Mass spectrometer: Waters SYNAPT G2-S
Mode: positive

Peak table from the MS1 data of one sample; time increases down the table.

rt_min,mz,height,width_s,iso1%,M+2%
12.91,501.392,4.2e2,6,-,-
12.91,957.698,2.8e2,4,-,-
12.91,614.499,2.4e2,3,-,-
12.91,839.630,2.2e2,3,-,-
12.91,953.730,4.8e2,4,-,-
12.91,519.423,4.0e2,6,-,-
12.91,441.314,3.4e2,7,-,-
12.91,780.667,3.1e2,2,71,-
12.91,443.356,3.1e2,1,-,-
12.91,935.727,3.1e2,6,70,-
12.91,187.168,3.0e2,7,-,-
12.91,427.408,2.8e2,3,-,-
12.91,277.239,2.6e2,4,-,-
12.91,803.567,2.5e2,4,-,-
12.91,545.410,2.5e2,3,-,-
12.91,369.147,2.4e2,6,-,-
12.92,603.326,5.5e2,5,-,-
12.92,290.109,5.0e2,6,-,-
12.92,945.765,4.0e2,3,84,-
12.92,493.410,3.3e2,1,-,-
12.92,598.495,3.1e2,1,-,-
12.92,942.689,2.8e2,5,-,-
12.92,343.318,2.6e2,5,-,-
12.92,183.218,2.4e2,6,-,-
12.92,813.604,3.3e2,3,-,-
12.92,843.587,3.3e2,5,-,-
12.92,497.440,3.0e2,7,-,-
12.92,809.665,2.6e2,6,-,-
12.92,956.738,2.5e2,2,-,-
12.93,930.708,3.3e2,1,-,-
12.93,967.700,2.7e2,5,-,-
12.93,467.314,2.3e2,7,-,-
12.93,647.350,5.1e2,5,-,-
12.93,885.716,4.3e2,4,-,-
12.93,381.272,2.9e2,6,-,-
12.93,133.108,2.9e2,2,-,-
12.93,503.388,2.8e2,4,-,-
12.93,622.800,2.7e2,2,-,-
12.93,772.622,2.6e2,4,48,-
12.93,576.517,2.6e2,2,-,-
12.93,627.542,2.6e2,6,-,-
12.93,743.946,2.5e2,2,-,-
12.93,816.599,2.3e2,1,-,-
12.94,959.717,3.2e2,2,70,-
12.94,399.345,3.7e2,12,-,-
12.94,773.596,3.4e2,5,-,-
12.94,570.470,2.9e2,6,-,-
12.95,943.686,4.8e2,2,-,-
12.95,957.680,3.7e2,2,-,-
12.95,510.449,3.5e2,6,-,-
12.95,620.618,3.4e2,2,-,-
12.95,730.936,3.0e2,2,-,-
12.95,541.463,5.3e2,4,-,-
12.95,385.308,5.2e2,2,-,-
12.95,925.713,3.7e2,2,-,-
12.95,363.331,3.3e2,12,-,-
12.95,822.646,2.8e2,7,-,-
12.95,369.319,2.6e2,1,-,-
12.95,614.486,2.6e2,3,-,-
12.95,599.514,2.5e2,2,-,-
12.95,733.501,2.4e2,1,-,-
12.95,686.551,2.3e2,3,-,-
12.95,799.572,3.1e2,3,-,-
12.95,787.604,3.1e2,8,-,-
12.95,685.559,2.8e2,6,-,-
12.95,887.723,2.7e2,3,-,-
12.95,186.100,2.6e2,9,-,-
12.96,967.712,3.5e2,2,-,-
12.96,383.331,2.4e2,5,-,-
12.96,820.597,2.4e2,7,-,-
12.96,487.225,3.9e2,2,-,-
12.96,818.581,2.8e2,3,-,-
12.96,813.607,2.3e2,3,-,-
12.96,465.375,4.1e2,2,-,-
12.96,797.614,4.0e2,2,-,-
12.96,732.548,3.8e2,4,-,-
12.96,523.615,3.6e2,4,-,-
12.96,385.314,2.5e2,2,-,-
12.96,474.417,2.5e2,3,-,-
12.96,457.371,2.5e2,1,-,-
12.96,945.714,2.3e2,1,-,-
12.96,689.534,2.3e2,3,-,-
12.97,722.510,4.1e2,3,-,-
12.97,279.254,3.6e2,4,-,-
12.97,427.325,3.0e2,6,-,-
12.97,491.388,2.8e2,2,-,-
12.97,746.565,2.4e2,2,-,-
12.97,591.507,3.3e2,13,-,-
12.97,943.686,3.2e2,2,-,-
12.97,341.287,2.7e2,6,-,-
12.98,228.256,4.2e2,9,-,-
12.98,512.428,3.8e2,1,-,-
12.98,827.617,3.4e2,2,-,-
12.98,598.347,3.1e2,4,-,-
12.98,776.478,3.0e2,3,-,-
12.98,679.491,2.8e2,2,-,-
12.98,619.630,2.8e2,4,-,-
12.98,730.931,2.8e2,1,113,-
12.98,926.677,2.6e2,5,-,-
12.98,367.358,2.5e2,3,-,-
12.98,413.343,2.4e2,2,-,-
12.98,372.367,5.4e2,5,-,-
12.98,937.730,4.3e2,3,-,-
12.98,589.495,3.8e2,2,-,-
12.98,939.658,2.8e2,4,-,-
12.98,1131.752,2.6e2,2,-,-
12.98,290.113,4.1e2,3,-,-
12.98,823.651,2.8e2,2,-,-
12.98,517.707,2.5e2,1,-,-
12.99,955.723,5.1e2,4,-,-
12.99,628.512,5.1e2,3,54,-
12.99,791.571,4.2e2,5,-,-
12.99,776.572,4.1e2,8,-,-
12.99,607.569,3.6e2,8,-,-
12.99,324.348,2.6e2,4,-,-
12.99,468.396,2.5e2,2,-,-
12.99,546.404,2.4e2,2,-,-
12.99,971.732,2.3e2,2,-,-
12.99,913.725,2.3e2,2,-,-
12.99,925.669,4.0e2,2,-,-
12.99,551.514,3.4e2,3,-,-
12.99,839.623,3.2e2,2,-,-
12.99,761.589,3.1e2,5,-,-
12.99,951.712,2.7e2,2,-,-
12.99,339.310,2.5e2,3,-,-
12.99,151.062,2.5e2,5,-,-
12.99,239.172,2.3e2,1,-,-
12.99,1157.784,2.2e2,6,90,-
12.99,435.382,4.7e2,6,-,-
12.99,468.405,4.6e2,5,-,-
12.99,793.666,4.5e2,1,-,-
12.99,955.743,3.5e2,12,-,-
12.99,881.673,2.7e2,3,-,-
12.99,397.314,2.4e2,9,-,-
12.99,632.577,2.3e2,2,-,-
12.99,947.793,2.3e2,4,-,-
13.00,688.426,3.5e2,8,-,-
13.00,971.678,3.2e2,2,-,-
13.00,901.701,2.6e2,1,-,-
13.00,623.300,2.3e2,1,-,-
13.00,628.505,5.3e2,9,-,-
13.00,783.645,3.3e2,1,-,-
13.00,482.417,2.8e2,2,-,-
13.00,822.647,2.6e2,1,-,-
13.00,605.482,2.5e2,1,-,-
13.00,957.739,2.3e2,3,-,-
13.01,1131.769,5.3e2,7,-,-
13.01,594.774,4.5e2,8,-,-
13.01,631.622,3.8e2,2,-,-
13.01,502.690,3.3e2,5,-,-
13.01,730.941,3.1e2,2,-,-
13.01,783.580,3.0e2,5,-,-
13.01,503.390,2.6e2,4,-,-
13.01,817.590,2.5e2,2,-,-
13.01,772.608,4.1e2,5,-,-
13.01,761.921,3.6e2,2,-,-
13.01,801.584,3.4e2,11,-,-
13.01,944.723,2.6e2,2,-,-
13.01,691.369,2.5e2,2,-,-
13.01,799.579,2.2e2,2,-,-
13.01,578.531,4.6e2,6,-,-
13.01,283.289,4.6e2,2,-,-
13.01,783.663,4.1e2,5,-,-
13.01,644.401,3.7e2,4,-,-
13.01,942.687,3.4e2,2,-,-
13.01,813.593,3.3e2,3,-,-
13.01,808.661,3.0e2,7,-,-
13.01,957.662,2.7e2,3,-,-
13.02,644.508,4.5e2,6,-,-
13.02,827.630,3.1e2,3,-,-
13.02,286.361,2.9e2,3,-,-
13.02,415.342,2.8e2,2,-,-
13.02,595.272,2.7e2,3,-,-
13.02,133.109,2.7e2,2,-,-
13.02,1005.326,2.5e2,5,-,-
13.02,633.518,2.5e2,3,-,-
13.02,644.499,5.5e2,3,-,-
13.02,771.607,5.2e2,6,-,-
13.02,791.559,4.7e2,5,-,-
13.02,601.531,4.5e2,2,-,-
13.02,329.337,3.8e2,2,-,-
13.02,381.273,3.7e2,5,-,-
13.02,465.370,3.5e2,4,-,-
13.02,956.731,2.8e2,2,-,-
13.02,804.601,2.8e2,8,-,-
13.02,887.721,2.8e2,2,-,-
13.02,385.314,2.7e2,1,-,-
13.02,935.718,2.5e2,5,-,-
13.02,942.706,3.8e2,9,-,-
13.02,883.691,3.2e2,4,-,-
13.02,325.237,3.0e2,1,-,-
13.02,619.322,2.5e2,1,-,-
13.02,658.515,2.4e2,4,-,-
13.03,793.675,5.2e2,6,51,-
13.03,579.338,3.8e2,2,-,-
13.03,930.716,3.4e2,2,-,-
13.03,969.711,3.4e2,7,-,-
13.03,622.796,3.3e2,3,-,-
13.03,985.718,3.0e2,3,-,-
13.03,385.309,2.9e2,2,-,-
